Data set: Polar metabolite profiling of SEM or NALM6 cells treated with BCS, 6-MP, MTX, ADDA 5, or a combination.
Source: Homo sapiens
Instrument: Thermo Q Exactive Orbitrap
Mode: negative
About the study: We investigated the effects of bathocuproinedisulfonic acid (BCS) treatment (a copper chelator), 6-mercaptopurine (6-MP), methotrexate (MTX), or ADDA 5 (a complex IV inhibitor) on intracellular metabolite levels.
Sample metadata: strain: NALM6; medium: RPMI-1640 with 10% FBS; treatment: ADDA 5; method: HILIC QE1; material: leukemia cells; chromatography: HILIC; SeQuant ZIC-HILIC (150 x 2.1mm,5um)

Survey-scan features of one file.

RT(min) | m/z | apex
2.99 | 490.954 | 3.3e6
2.99 | 261.966 | 3.2e6
2.99 | 123.994 | 2.7e6
2.99 | 335.017 | 2.5e6
2.99 | 92.014 | 2.4e6
2.99 | 80.965 | 2.4e6
2.99 | 426.914 | 2.4e6
2.99 | 95.014 | 2.1e6
2.99 | 111.986 | 1.8e6
2.99 | 340.014 | 1.8e6
2.99 | 490.882 | 1.8e6
2.99 | 168.013 | 1.6e6
2.99 | 169.988 | 1.6e6
2.99 | 183.066 | 1.5e6
2.99 | 212.965 | 1.5e6
2.99 | 255.063 | 1.5e6
2.99 | 380.057 | 1.4e6
2.99 | 172.954 | 1.4e6
2.99 | 383.951 | 1.4e6
2.99 | 197.977 | 1.4e6
2.99 | 109.983 | 1.4e6
2.99 | 92.998 | 1.3e6
2.99 | 237.052 | 1.2e6
2.99 | 116.964 | 1.1e6
2.99 | 105.022 | 1.0e6
2.99 | 80.981 | 1.0e6
2.99 | 140.989 | 1.0e6
2.99 | 291.950 | 9.7e5
2.99 | 139.964 | 9.5e5
2.99 | 153.990 | 8.9e5
2.99 | 152.983 | 8.4e5
2.99 | 200.986 | 8.0e5
2.99 | 172.958 | 7.9e5
2.99 | 379.007 | 7.7e5
2.99 | 87.009 | 7.3e5
2.99 | 125.997 | 7.2e5
2.99 | 266.013 | 7.0e5
2.99 | 308.960 | 6.5e5
2.99 | 169.984 | 6.5e5
2.99 | 83.991 | 6.4e5
